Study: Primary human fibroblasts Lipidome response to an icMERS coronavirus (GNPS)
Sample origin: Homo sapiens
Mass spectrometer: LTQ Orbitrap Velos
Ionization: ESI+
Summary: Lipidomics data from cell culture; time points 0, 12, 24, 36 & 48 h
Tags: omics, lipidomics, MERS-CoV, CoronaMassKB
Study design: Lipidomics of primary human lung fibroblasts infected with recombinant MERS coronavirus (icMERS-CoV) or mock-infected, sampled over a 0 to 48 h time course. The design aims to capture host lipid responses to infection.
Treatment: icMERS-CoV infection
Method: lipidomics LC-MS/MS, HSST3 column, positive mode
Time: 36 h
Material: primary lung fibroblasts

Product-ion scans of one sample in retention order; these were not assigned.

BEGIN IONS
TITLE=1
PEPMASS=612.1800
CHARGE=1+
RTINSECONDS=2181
221.072 4
281.090 3
283.115 4
355.126 55
356.127 36
357.119 100
373.135 6
579.226 12
594.631 6
595.479 10
END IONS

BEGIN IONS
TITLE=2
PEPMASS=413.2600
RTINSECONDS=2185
129.061 15
255.194 30
269.225 34
301.129 100
313.229 12
325.184 14
353.309 13
355.351 16
395.263 76
396.294 27
END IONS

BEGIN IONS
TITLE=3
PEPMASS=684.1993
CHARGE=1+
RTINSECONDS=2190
149.044 31
221.083 32
225.042 33
239.094 19
285.009 23
299.061 17
341.017 50
355.069 55
359.027 100
429.088 29
END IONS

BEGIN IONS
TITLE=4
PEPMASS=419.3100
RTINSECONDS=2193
148.993 19
261.264 14
275.191 100
279.102 11
293.117 77
359.159 14
377.265 12
401.279 75
402.254 30
410.992 15
END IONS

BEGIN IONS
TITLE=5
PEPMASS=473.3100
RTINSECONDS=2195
305.129 5
361.191 100
417.254 83
473.316 19
END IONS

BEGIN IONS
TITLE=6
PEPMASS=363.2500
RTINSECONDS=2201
99.063 33
149.059 21
195.234 6
247.080 100
265.182 29
303.180 12
305.139 13
327.204 6
345.294 52
346.238 14
END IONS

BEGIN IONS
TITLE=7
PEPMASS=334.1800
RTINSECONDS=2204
101.129 22
115.069 28
141.059 18
169.141 20
171.111 29
241.135 19
249.122 19
299.205 32
316.203 87
317.166 100
END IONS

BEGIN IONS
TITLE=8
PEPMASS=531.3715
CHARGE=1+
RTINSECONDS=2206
357.173 18
383.262 13
401.288 11
467.755 11
471.272 24
473.326 17
487.254 17
496.125 10
513.374 100
514.331 33
END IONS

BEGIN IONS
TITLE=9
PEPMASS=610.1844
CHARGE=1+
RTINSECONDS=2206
149.044 16
221.083 23
239.094 16
281.050 12
285.009 28
299.061 21
355.069 100
400.984 10
415.035 10
418.994 8
END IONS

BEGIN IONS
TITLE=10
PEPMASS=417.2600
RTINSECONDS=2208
305.129 16
361.191 100
END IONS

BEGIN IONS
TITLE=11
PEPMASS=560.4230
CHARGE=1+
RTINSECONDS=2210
473.425 12
475.219 13
489.370 11
500.479 25
501.297 13
502.332 17
525.410 28
542.415 61
543.443 100
551.903 12
END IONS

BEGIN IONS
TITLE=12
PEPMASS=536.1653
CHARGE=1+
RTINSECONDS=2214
149.044 49
167.055 14
221.083 10
223.063 10
281.050 57
299.061 100
341.016 8
344.975 20
359.027 16
415.035 44
END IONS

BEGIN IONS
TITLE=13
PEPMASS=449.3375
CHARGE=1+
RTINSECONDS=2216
387.170 8
387.990 6
389.279 19
391.135 13
404.289 7
419.401 9
431.342 100
432.419 24
433.236 11
449.339 67
END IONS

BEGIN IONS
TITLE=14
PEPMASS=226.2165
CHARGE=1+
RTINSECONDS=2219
86.057 25
123.070 5
141.093 12
150.082 23
166.070 53
167.113 100
168.141 7
180.126 7
208.149 33
209.175 16
END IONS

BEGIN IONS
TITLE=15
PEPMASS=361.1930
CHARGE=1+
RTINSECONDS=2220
259.214 5
301.096 2
303.164 2
305.105 100
306.153 8
315.237 2
343.424 15
344.231 3
END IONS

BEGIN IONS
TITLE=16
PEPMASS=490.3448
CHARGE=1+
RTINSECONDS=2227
349.034 13
357.279 14
405.161 24
427.263 16
430.185 37
432.415 18
446.418 13
455.338 33
472.414 96
473.273 100
END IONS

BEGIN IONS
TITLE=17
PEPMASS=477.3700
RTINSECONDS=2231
211.212 10
389.361 13
403.282 12
417.266 13
419.253 17
441.464 12
458.511 8
459.469 100
460.436 76
477.377 56
END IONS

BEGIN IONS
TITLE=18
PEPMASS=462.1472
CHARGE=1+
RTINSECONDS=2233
404.452 3
443.476 6
445.209 100
453.440 2
END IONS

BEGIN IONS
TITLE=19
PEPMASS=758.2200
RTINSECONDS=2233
149.044 21
184.073 100
221.083 14
281.050 25
299.061 44
341.017 12
355.069 23
359.027 29
415.035 25
429.087 14
END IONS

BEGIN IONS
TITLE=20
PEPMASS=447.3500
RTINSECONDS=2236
141.104 27
289.148 34
307.247 16
387.248 6
389.373 8
403.226 6
429.375 34
430.374 16
431.184 100
439.307 6
END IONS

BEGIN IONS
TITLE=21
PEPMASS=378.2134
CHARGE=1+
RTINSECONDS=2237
114.977 9
137.164 8
293.352 16
318.064 20
319.259 10
342.278 8
343.234 11
344.310 11
360.285 100
361.322 26
END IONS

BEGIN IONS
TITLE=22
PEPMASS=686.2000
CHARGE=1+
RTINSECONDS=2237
149.044 74
221.083 54
225.042 61
285.008 42
341.016 37
343.015 52
357.065 32
359.027 92
360.027 50
361.025 100
END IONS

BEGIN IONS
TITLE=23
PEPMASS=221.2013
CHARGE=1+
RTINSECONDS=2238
133.101 1
161.096 1
163.111 1
165.053 1
175.111 1
179.106 1
193.122 1
203.106 1
221.200 100
END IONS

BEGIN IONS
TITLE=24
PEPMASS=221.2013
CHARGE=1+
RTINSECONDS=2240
109.098 14
133.097 12
137.023 13
160.075 11
161.143 30
163.059 21
165.113 36
179.070 31
203.211 100
204.121 16
END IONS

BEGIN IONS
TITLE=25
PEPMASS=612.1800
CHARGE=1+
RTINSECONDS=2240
149.044 26
221.083 28
239.094 16
285.009 27
287.006 22
299.061 18
301.058 15
355.069 65
356.069 41
357.066 100
END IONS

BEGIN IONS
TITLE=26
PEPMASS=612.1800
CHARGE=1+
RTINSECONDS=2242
221.037 4
283.095 4
355.071 55
356.074 32
357.070 100
373.189 5
527.186 3
579.258 6
594.525 4
595.493 10
END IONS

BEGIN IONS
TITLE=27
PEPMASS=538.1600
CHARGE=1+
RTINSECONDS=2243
149.044 74
167.055 26
281.050 45
283.048 53
299.061 83
300.061 36
301.058 100
346.973 29
361.025 21
417.034 75
END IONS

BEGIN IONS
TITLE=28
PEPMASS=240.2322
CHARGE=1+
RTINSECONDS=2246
123.069 7
136.156 8
154.008 5
164.147 18
180.141 12
181.148 100
194.128 6
198.204 6
222.125 20
223.073 23
END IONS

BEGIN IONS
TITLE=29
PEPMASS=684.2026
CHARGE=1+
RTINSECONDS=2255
149.044 47
167.055 15
221.083 36
225.042 43
239.094 22
285.009 42
299.061 21
341.017 48
355.068 29
359.027 100
END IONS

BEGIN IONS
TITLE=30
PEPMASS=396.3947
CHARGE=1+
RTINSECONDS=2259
209.162 16
273.229 12
335.160 9
336.204 26
337.245 30
338.288 11
340.210 8
361.272 17
378.331 100
379.385 79
END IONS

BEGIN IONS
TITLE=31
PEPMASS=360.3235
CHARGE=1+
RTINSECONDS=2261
265.197 6
271.176 9
275.053 9
300.192 10
305.216 16
316.242 7
317.125 6
325.187 18
342.335 56
343.247 100
END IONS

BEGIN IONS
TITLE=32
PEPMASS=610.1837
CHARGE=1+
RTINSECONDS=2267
149.044 15
221.083 25
239.094 16
281.050 12
285.009 28
299.061 23
355.069 100
400.983 11
415.035 10
418.994 7
END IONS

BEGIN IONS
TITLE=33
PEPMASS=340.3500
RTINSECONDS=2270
185.164 2
213.184 3
227.249 3
242.266 2
256.228 3
270.303 3
304.296 6
305.294 42
322.291 14
323.330 100
END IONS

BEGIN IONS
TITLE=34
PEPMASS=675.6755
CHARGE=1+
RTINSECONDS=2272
338.328 100
529.425 4
545.313 4
591.351 5
614.743 4
615.445 9
616.474 4
618.509 6
657.531 20
658.517 15
END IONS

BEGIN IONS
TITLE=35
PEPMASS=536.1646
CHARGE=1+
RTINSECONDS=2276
149.044 51
167.055 15
221.084 10
223.063 10
281.050 58
299.061 100
341.017 8
344.975 21
359.028 16
415.035 45
END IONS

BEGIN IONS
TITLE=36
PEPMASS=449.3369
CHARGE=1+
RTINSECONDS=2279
263.191 6
291.293 9
361.229 6
389.351 21
391.295 16
405.339 11
413.383 15
431.373 100
432.264 33
433.171 24
END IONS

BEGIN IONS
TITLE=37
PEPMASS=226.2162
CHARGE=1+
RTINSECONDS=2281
86.052 17
100.056 21
141.157 16
150.104 29
155.173 5
166.068 50
167.124 100
167.999 8
208.064 33
209.135 33
END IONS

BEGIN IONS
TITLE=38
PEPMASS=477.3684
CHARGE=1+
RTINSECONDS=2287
357.209 14
393.266 10
401.365 16
403.408 10
415.447 15
417.280 25
418.766 16
419.440 17
459.417 100
460.405 87
END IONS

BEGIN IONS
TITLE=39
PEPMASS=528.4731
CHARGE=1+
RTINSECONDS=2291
441.434 16
443.377 46
468.353 18
470.499 34
484.336 12
493.294 49
510.741 100
511.463 89
512.194 23
519.574 39
END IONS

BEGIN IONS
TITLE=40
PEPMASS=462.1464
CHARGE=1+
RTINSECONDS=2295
377.281 2
398.992 2
401.792 3
427.324 4
443.373 6
444.507 15
445.206 100
446.033 3
END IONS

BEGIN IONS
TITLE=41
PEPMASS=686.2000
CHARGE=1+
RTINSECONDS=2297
149.044 55
221.083 45
225.042 43
341.016 41
343.014 46
355.069 47
357.066 57
359.027 84
360.027 43
361.025 100
END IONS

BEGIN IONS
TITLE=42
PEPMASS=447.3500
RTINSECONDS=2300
141.111 26
195.155 8
289.126 50
307.160 22
373.197 6
387.242 11
429.299 50
430.424 20
431.127 100
438.894 9
END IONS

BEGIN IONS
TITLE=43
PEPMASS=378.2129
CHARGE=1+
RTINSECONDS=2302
97.084 22
111.057 21
169.061 18
251.258 19
293.150 21
318.196 60
342.198 19
343.280 43
360.240 100
361.217 78
END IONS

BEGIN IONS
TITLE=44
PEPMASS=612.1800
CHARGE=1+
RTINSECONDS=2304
149.044 24
221.083 28
239.094 18
285.009 24
287.006 20
299.061 21
301.058 15
355.069 62
356.069 35
357.066 100
END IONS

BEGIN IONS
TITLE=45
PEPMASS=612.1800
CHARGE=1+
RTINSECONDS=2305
221.203 3
281.151 5
283.132 5
355.104 56
356.108 39
357.111 100
373.221 7
579.194 10
594.582 8
595.508 10
END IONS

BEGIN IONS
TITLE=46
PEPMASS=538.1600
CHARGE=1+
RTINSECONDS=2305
149.044 75
167.055 26
281.050 44
282.050 21
283.047 56
299.061 83
300.061 41
301.058 100
346.973 26
417.033 79
END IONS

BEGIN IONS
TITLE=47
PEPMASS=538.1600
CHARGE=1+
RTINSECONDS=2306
281.081 7
282.074 5
283.089 10
505.206 31
519.797 3
521.163 100
521.797 4
END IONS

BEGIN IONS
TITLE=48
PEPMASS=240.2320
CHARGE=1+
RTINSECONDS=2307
100.073 24
123.143 4
136.179 5
141.110 5
164.176 12
180.188 11
181.164 100
182.171 3
222.205 16
223.145 10
END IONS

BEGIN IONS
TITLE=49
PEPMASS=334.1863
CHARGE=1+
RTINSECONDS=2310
97.126 23
101.073 25
111.028 18
115.118 22
149.182 20
171.206 19
288.837 17
299.204 41
316.249 70
317.259 100
END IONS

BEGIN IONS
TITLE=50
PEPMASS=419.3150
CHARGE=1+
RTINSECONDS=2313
85.104 13
113.116 4
127.107 65
141.094 8
149.001 6
261.142 9
275.095 100
289.166 12
293.186 40
401.312 6
END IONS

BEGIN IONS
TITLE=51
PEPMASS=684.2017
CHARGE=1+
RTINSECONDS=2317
149.044 29
221.083 33
225.042 31
239.094 21
285.009 19
299.061 18
341.017 45
355.069 56
359.027 100
429.087 34
END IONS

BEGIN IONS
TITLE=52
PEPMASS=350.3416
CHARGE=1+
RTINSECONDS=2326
115.081 8
221.921 7
252.273 7
262.331 7
287.097 9
290.174 14
293.144 7
294.141 8
332.308 100
333.294 58
END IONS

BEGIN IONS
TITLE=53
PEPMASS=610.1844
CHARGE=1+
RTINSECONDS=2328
149.044 16
221.083 25
239.094 15
281.050 12
285.009 27
299.061 21
355.069 100
400.983 10
415.035 10
418.994 8
END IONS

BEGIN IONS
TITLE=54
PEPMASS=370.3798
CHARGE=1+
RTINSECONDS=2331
138.139 6
271.330 8
282.206 15
288.238 6
324.243 9
325.317 9
328.327 21
352.340 100
353.368 95
355.165 14
END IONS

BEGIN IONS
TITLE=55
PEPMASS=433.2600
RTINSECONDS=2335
98.984 100
208.952 22
210.949 26
212.946 3
320.918 6
322.914 3
END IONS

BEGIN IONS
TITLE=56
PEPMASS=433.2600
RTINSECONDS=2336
209.033 7
210.985 9
318.988 11
320.965 100
322.959 68
345.269 9
373.261 9
375.369 7
415.327 37
416.397 13
END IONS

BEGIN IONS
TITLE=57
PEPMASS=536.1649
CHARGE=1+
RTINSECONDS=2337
149.044 48
167.055 16
221.084 9
223.063 10
281.050 58
299.061 100
341.017 8
344.975 21
359.027 16
415.035 43
END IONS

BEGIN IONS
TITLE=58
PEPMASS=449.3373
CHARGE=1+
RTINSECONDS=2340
361.262 10
389.333 13
391.279 10
403.441 12
405.307 9
413.343 13
431.422 100
432.439 28
433.211 20
449.333 74
END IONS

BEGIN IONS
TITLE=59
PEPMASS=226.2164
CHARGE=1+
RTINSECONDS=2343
122.096 12
141.119 30
142.029 6
150.164 53
166.122 100
180.190 8
184.223 5
190.213 7
208.150 63
209.156 73
END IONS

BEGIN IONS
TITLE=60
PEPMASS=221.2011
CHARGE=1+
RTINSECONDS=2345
121.084 6
137.149 9
151.099 11
161.143 15
163.122 24
165.149 15
179.142 13
180.048 17
193.197 15
203.188 100
END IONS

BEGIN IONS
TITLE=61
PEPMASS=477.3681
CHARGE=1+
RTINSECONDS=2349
345.254 10
357.300 13
403.322 19
415.472 11
417.455 15
418.358 16
419.378 19
420.221 8
459.341 100
460.375 64
END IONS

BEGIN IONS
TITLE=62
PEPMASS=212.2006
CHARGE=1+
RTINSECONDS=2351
86.107 88
113.140 17
122.095 17
136.155 21
152.098 100
154.179 43
155.141 33
180.931 10
184.195 21
195.128 77
END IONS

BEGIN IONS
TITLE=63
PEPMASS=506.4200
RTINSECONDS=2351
108.044 32
131.060 25
173.950 81
239.010 14
240.935 48
343.013 32
351.955 24
424.985 19
460.941 21
488.947 100
END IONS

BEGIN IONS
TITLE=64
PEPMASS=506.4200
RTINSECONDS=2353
275.111 11
313.096 12
419.265 13
446.278 31
447.449 12
470.808 12
471.425 12
488.468 100
489.417 40
497.942 52
END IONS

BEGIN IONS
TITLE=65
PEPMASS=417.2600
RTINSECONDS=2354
211.149 13
275.236 15
329.188 16
357.281 25
359.303 34
375.382 16
380.737 10
381.470 23
399.341 100
400.300 43
END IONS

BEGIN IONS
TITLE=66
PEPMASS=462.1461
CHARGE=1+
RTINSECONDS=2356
377.263 2
401.920 3
427.326 3
443.435 4
444.362 11
445.152 100
END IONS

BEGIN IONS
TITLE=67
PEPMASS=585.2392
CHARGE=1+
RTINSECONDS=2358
211.181 19
340.074 18
371.318 19
500.305 7
509.345 8
525.392 8
527.374 8
566.568 16
567.656 85
568.313 100
END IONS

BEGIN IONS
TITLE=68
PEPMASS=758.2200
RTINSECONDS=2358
149.044 20
184.073 100
221.083 13
281.050 26
299.061 41
341.017 12
355.068 20
359.027 27
415.035 25
429.087 15
END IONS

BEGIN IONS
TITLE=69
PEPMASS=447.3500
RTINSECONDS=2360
99.111 6
141.114 28
289.093 64
307.189 22
343.154 4
387.126 8
389.421 6
429.475 32
430.333 16
431.157 100
END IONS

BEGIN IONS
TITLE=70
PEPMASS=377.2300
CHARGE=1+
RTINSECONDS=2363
247.128 12
251.245 10
257.286 8
265.129 7
291.067 7
317.282 20
319.209 8
342.204 12
359.303 100
360.206 33
END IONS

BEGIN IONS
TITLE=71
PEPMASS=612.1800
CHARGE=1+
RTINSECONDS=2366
149.044 24
221.083 29
239.094 17
285.009 28
287.005 21
299.061 21
355.068 65
356.069 40
357.066 100
402.980 16
END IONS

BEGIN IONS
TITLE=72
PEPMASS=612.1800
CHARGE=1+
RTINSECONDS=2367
223.092 4
283.007 5
355.079 53
356.102 37
357.059 100
373.129 4
527.343 4
579.140 11
594.575 6
595.449 12
END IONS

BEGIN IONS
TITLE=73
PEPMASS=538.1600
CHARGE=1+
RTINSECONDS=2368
149.044 71
151.041 21
167.055 23
281.050 48
283.047 54
299.061 78
300.062 39
301.058 100
346.973 26
417.033 76
END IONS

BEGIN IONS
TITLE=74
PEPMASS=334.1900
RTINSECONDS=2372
99.084 25
101.114 35
113.065 28
115.114 23
149.088 29
167.200 28
276.222 23
291.045 35
316.253 83
317.176 100
END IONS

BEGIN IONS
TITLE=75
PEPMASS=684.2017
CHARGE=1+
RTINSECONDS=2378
149.044 31
221.084 36
225.042 29
239.094 21
285.009 24
299.061 17
341.017 47
355.069 55
359.028 100
429.088 27
END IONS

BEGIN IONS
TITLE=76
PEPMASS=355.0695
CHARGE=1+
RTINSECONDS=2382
255.195 7
266.949 100
267.932 6
269.038 6
294.186 6
295.210 16
309.316 6
319.379 6
337.214 31
339.137 10
END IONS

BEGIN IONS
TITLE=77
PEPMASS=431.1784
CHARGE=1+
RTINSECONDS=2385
98.984 16
208.952 4
210.949 2
311.293 1
312.297 1
320.918 1
343.015 1
361.025 2
413.076 1
431.177 100
END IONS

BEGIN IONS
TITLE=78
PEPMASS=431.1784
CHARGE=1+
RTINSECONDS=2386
125.169 6
209.079 14
318.962 50
319.886 6
320.962 100
341.163 7
342.157 6
343.088 39
413.379 29
414.433 7
END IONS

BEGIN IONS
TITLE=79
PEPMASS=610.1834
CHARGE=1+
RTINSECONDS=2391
149.044 15
221.083 25
239.094 16
281.050 12
285.009 28
299.061 21
355.068 100
400.983 10
415.035 10
418.994 7
END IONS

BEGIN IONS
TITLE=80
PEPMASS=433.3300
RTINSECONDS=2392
98.984 100
208.952 22
210.949 26
212.945 3
320.918 4
322.915 3
END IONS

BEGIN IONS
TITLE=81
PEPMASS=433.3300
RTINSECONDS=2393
210.921 12
275.126 22
289.171 14
293.215 21
307.230 15
319.013 11
320.909 100
322.917 89
415.332 40
416.400 44
END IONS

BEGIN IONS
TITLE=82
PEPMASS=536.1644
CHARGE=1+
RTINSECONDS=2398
149.045 47
167.055 14
221.084 9
223.063 10
281.051 57
299.061 100
341.017 8
344.975 19
359.028 15
415.036 43
END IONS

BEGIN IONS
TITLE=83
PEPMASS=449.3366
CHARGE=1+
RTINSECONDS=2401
123.128 8
347.251 5
375.239 6
389.231 17
391.203 18
393.454 8
414.307 8
431.347 100
432.198 24
433.178 19
END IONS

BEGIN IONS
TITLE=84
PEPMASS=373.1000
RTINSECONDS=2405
146.134 5
187.096 7
195.937 4
283.262 9
285.009 15
286.008 5
287.006 53
310.948 4
336.846 4
357.066 100
END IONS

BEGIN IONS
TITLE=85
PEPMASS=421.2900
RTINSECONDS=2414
155.010 1
251.080 8
308.151 15
309.159 20
321.159 11
322.162 5
350.198 31
351.205 2
403.274 2
421.284 100
END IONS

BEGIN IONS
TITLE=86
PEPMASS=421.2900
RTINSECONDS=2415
154.995 18
276.173 31
277.169 30
308.124 36
309.155 98
322.134 18
350.209 83
351.409 21
403.289 100
404.331 21
END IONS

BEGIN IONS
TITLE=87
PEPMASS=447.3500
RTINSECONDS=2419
141.073 32
289.161 74
307.194 27
387.411 8
389.246 14
403.471 9
429.442 38
430.491 18
431.186 100
431.972 7
END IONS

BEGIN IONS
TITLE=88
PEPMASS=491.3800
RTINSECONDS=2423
267.250 6
271.156 8
403.226 12
430.808 7
431.527 16
433.398 11
447.287 8
473.379 100
474.253 13
483.018 20
END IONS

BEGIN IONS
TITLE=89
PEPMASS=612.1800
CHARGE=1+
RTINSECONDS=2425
149.044 23
221.083 29
239.094 19
285.009 24
287.006 20
299.061 20
301.058 17
355.069 64
356.069 39
357.066 100
END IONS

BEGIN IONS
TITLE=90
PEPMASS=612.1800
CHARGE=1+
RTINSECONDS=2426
221.056 4
283.126 6
355.080 51
356.080 31
357.081 100
371.185 5
373.110 5
579.161 8
594.524 6
595.459 11
END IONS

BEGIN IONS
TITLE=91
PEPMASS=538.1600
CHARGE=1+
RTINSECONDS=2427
149.044 74
151.041 21
167.055 24
281.050 45
283.047 53
299.061 79
300.061 39
301.058 100
346.973 26
417.033 78
END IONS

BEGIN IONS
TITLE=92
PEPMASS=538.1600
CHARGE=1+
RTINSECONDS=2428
281.142 7
282.159 5
283.095 12
505.222 37
521.158 100
END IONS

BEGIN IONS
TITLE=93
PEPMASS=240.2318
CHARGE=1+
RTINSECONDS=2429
100.108 18
133.169 3
140.116 3
141.143 7
180.174 4
181.146 100
181.942 5
194.091 6
204.174 3
223.159 14
END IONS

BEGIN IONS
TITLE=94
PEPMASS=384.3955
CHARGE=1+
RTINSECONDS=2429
267.334 15
323.330 100
362.797 16
END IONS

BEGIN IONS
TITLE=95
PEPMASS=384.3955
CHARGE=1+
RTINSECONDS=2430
209.096 10
269.160 9
323.369 39
324.381 22
325.270 17
326.303 11
349.145 10
366.374 79
367.335 100
368.201 10
END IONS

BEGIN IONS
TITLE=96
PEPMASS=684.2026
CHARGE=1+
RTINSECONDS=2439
149.044 45
167.055 15
221.083 34
225.042 39
239.094 20
285.009 37
299.061 21
341.016 47
355.068 23
359.027 100
END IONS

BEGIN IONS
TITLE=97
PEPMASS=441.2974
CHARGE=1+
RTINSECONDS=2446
283.221 24
315.273 46
353.193 30
357.236 26
381.190 62
383.306 26
395.318 30
405.336 19
423.356 100
424.276 32
END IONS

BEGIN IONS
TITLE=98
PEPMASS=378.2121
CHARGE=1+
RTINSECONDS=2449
123.012 17
143.104 12
251.263 22
265.709 15
293.049 24
312.242 20
318.194 48
320.141 28
360.181 100
361.160 79
END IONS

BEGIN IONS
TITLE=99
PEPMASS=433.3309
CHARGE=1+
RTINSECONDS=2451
98.984 100
149.023 19
208.952 15
210.949 16
END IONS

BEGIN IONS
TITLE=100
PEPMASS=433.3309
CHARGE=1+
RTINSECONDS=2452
85.061 36
127.138 86
141.161 100
275.179 84
289.260 74
293.163 98
307.246 68
320.968 82
322.991 65
415.277 28
END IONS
